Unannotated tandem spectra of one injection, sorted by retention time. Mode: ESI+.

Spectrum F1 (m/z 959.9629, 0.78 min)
strong (>30%): 959.960
medium (5-30%): 99.082 117.090 477.445 612.629 622.026 957.990
weak (<5%): 841.399 957.942

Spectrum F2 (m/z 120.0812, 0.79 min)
strong (>30%): 120.081
medium (5-30%): 119.090 120.011

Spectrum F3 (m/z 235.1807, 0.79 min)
strong (>30%): 235.183
medium (5-30%): 86.094 190.984 218.109
weak (<5%): 192.945 207.018

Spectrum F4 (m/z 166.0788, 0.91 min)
strong (>30%): 120.081
medium (5-30%): 84.962 103.056 121.083 124.087 149.065 162.013
weak (<5%): 131.050 149.082

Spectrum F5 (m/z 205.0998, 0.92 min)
strong (>30%): 188.070
medium (5-30%): 118.065 141.954 145.930 146.959 159.087 176.008 189.076

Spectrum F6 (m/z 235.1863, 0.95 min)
strong (>30%): 86.097 217.111
medium (5-30%): 87.094 99.984 135.031 148.973 193.949

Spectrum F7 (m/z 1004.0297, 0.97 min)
strong (>30%): 943.989
medium (5-30%): 84.081 209.072 345.057 735.829 789.981 790.916 834.890 945.006 946.018 949.612
weak (<5%): 330.925 603.851 643.988 906.483 945.062

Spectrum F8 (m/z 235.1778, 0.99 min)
strong (>30%): 235.179
medium (5-30%): 86.097 212.962 228.972

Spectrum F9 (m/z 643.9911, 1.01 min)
strong (>30%): 283.147 317.032 329.937 357.762 387.210 472.980 479.090 546.902 582.018
medium (5-30%): 242.937 375.719 558.966

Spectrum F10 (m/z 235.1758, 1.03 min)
strong (>30%): 235.179
medium (5-30%): 86.095
weak (<5%): 151.102 179.146 194.949 201.148 212.996 219.098

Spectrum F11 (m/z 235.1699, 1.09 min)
strong (>30%): 86.096
medium (5-30%): 118.088 191.116 217.100

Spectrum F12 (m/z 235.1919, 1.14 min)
strong (>30%): 86.097 86.115 99.987 167.075 174.950 210.950
medium (5-30%): 166.940 192.970

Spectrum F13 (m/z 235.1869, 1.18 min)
strong (>30%): 86.096
medium (5-30%): 125.030 191.062 217.104
weak (<5%): 207.826

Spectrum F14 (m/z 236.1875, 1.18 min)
strong (>30%): 236.184
medium (5-30%): 86.096 87.100 125.035 147.037 195.016 195.938 210.004 212.969
weak (<5%): 218.113

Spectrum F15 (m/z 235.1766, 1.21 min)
strong (>30%): 235.180
medium (5-30%): 86.099 217.098

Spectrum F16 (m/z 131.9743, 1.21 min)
strong (>30%): 86.095
medium (5-30%): 131.975

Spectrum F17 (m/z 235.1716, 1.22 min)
strong (>30%): 86.097
medium (5-30%): 173.075 181.088 217.111 219.092

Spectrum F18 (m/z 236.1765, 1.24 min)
strong (>30%): 86.094 236.178
medium (5-30%): 151.101 159.134 212.953 220.071

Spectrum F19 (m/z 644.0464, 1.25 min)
strong (>30%): 284.090 358.229 484.874 633.241

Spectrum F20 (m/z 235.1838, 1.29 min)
strong (>30%): 235.181
medium (5-30%): 86.095 125.029
weak (<5%): 164.988 175.073 193.925 213.918 217.115 224.048 231.936

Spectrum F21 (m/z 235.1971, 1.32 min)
strong (>30%): 86.096
medium (5-30%): 199.099
weak (<5%): 217.106

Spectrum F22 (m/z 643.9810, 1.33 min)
strong (>30%): 252.145 336.915 386.031 405.950 430.129 503.077 575.925
medium (5-30%): 335.671

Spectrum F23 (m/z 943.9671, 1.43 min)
strong (>30%): 943.980
medium (5-30%): 237.765 239.259 679.941 707.118 788.785 805.981 922.051
weak (<5%): 238.952 808.962

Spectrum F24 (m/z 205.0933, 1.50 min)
strong (>30%): 188.072
medium (5-30%): 145.088 146.061 149.021 159.092 160.106 195.979
weak (<5%): 119.974 189.205

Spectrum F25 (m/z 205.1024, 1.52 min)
strong (>30%): 188.070
medium (5-30%): 162.006 165.115 170.064 178.021
weak (<5%): 146.060

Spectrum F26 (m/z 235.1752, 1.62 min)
strong (>30%): 86.096 87.099
medium (5-30%): 119.088 213.967

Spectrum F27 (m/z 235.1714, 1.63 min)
strong (>30%): 86.095 87.102 136.069
medium (5-30%): 179.929 194.945 212.973

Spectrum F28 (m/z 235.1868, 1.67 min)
strong (>30%): 86.096 201.101 211.932
medium (5-30%): 199.097

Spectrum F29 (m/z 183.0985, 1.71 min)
strong (>30%): 97.969 159.968
medium (5-30%): 113.959 124.036 125.033 141.086 141.961 142.951 160.970 165.083 167.144 177.978 178.924

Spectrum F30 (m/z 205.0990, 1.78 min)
strong (>30%): 188.070
medium (5-30%): 146.057 189.074 205.098
weak (<5%): 159.088

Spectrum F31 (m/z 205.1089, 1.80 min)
strong (>30%): 188.072
medium (5-30%): 146.062 159.092 189.073
weak (<5%): 141.951 144.075 147.059 170.059

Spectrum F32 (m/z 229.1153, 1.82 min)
strong (>30%): 183.112 229.117
medium (5-30%): 118.077 127.036 141.980 170.105 172.953 179.037 179.953 200.975 209.978

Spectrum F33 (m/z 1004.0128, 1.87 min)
strong (>30%): 943.983
medium (5-30%): 177.016 656.156 657.940 711.779 724.739 818.757 849.876 903.971 945.019 947.003
weak (<5%): 653.252

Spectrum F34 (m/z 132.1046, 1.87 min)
strong (>30%): 86.094 113.962

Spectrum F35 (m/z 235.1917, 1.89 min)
strong (>30%): 86.098 210.949
medium (5-30%): 215.143 216.966 217.098

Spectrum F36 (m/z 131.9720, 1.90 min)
strong (>30%): 84.958 86.095 88.015 104.008 131.973

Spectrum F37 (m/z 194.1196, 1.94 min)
strong (>30%): 122.025 135.040 172.020 186.940

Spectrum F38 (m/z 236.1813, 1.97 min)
strong (>30%): 86.097 191.970 218.937 236.184
medium (5-30%): 136.073 176.976 190.157 212.959 220.122 228.014

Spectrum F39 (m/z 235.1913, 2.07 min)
strong (>30%): 86.095
medium (5-30%): 84.956 125.026 141.970 205.045 216.965 217.036 232.046

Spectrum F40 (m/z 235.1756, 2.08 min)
strong (>30%): 86.094 125.036 185.087
medium (5-30%): 123.986

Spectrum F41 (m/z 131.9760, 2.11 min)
strong (>30%): 86.095 118.529
medium (5-30%): 113.066 115.279

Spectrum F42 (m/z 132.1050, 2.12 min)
strong (>30%): 115.091
medium (5-30%): 114.967

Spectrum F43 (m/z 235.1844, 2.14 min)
strong (>30%): 86.095 235.181
weak (<5%): 229.027 232.012

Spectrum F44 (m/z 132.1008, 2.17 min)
strong (>30%): 86.095 132.104
medium (5-30%): 84.043 84.962 87.043 113.964 114.058

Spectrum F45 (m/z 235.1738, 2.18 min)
strong (>30%): 86.096 217.110
medium (5-30%): 87.100 125.031 207.020

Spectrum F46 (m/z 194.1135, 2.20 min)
strong (>30%): 194.117
medium (5-30%): 170.962

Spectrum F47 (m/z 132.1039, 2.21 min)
strong (>30%): 86.098 132.101
medium (5-30%): 87.097 115.040 116.995
weak (<5%): 103.139

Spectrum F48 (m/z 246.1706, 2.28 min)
strong (>30%): 86.099 246.173
medium (5-30%): 85.026 123.045 206.016

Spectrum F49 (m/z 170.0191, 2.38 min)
strong (>30%): 153.012 170.023
medium (5-30%): 93.065 132.045 166.001

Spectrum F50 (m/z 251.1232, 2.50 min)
strong (>30%): 251.125
medium (5-30%): 250.121 251.083 251.157 251.180

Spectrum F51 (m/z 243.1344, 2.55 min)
strong (>30%): 84.040 86.097 192.022 197.126
medium (5-30%): 132.097

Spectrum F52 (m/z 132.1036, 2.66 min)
strong (>30%): 86.095 132.101
medium (5-30%): 104.009
weak (<5%): 104.083

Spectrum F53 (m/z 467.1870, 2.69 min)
strong (>30%): 211.075 229.041 257.107 300.925 303.047 345.134 408.793 441.183 450.207 464.947
medium (5-30%): 407.017

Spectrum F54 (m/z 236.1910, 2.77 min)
strong (>30%): 135.121 216.974 218.114 219.012

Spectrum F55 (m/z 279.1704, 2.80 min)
strong (>30%): 88.950 120.081 160.067
medium (5-30%): 102.053 121.087 132.990 148.063 193.085 200.105 205.076 218.139 233.008 233.168 234.024 237.112 256.977 261.058 263.126 269.816

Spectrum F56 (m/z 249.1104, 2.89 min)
strong (>30%): 208.987 249.108
medium (5-30%): 126.976 161.061 171.084 177.084 185.063 187.078 187.232 207.987 213.071
weak (<5%): 232.111

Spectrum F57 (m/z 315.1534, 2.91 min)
strong (>30%): 225.086 237.092 250.102 275.196 279.142 294.013 297.149
medium (5-30%): 151.041 151.062 204.932 238.096 241.084 273.012 277.046 278.121 279.080 280.149 297.175 299.155 304.924 308.919 313.185

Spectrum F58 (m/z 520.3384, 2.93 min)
strong (>30%): 503.309 520.333
medium (5-30%): 87.042 89.061 159.080 203.102 213.114 219.100 226.884 230.188 249.149 250.149 257.039 267.158 268.928 275.000 280.148 355.941 441.281 498.496 498.994 507.486

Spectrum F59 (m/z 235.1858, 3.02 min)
strong (>30%): 86.095 125.033 188.970 194.976 199.168 219.033 229.993 230.906
medium (5-30%): 195.081 205.766 205.954 212.957

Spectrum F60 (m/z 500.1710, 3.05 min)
strong (>30%): 181.048 343.104
medium (5-30%): 103.047 137.065 182.051 199.066 207.067 209.158 236.882 303.086 316.227 323.140 325.093 344.112 347.119 399.021 399.983 403.058 421.227 459.135 475.029
weak (<5%): 326.098

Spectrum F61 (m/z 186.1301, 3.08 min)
strong (>30%): 79.019 163.116 181.128 186.130
medium (5-30%): 89.040 96.966 123.945 127.085 134.955 163.947 167.109 181.945

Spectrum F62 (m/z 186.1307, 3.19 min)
strong (>30%): 163.115 181.124 186.128
medium (5-30%): 132.889 159.006 163.941 167.101 181.009

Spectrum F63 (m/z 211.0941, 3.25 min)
strong (>30%): 211.092
medium (5-30%): 119.083 123.040 127.117 137.102 143.007 152.076 152.998 176.026 193.106 206.980
weak (<5%): 134.097 167.073

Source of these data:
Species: Homo sapiens
MS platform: maXis
Preparation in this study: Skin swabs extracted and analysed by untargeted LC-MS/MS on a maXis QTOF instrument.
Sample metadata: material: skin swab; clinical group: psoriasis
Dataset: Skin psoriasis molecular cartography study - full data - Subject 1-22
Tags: Skin, Psoriasis
Repository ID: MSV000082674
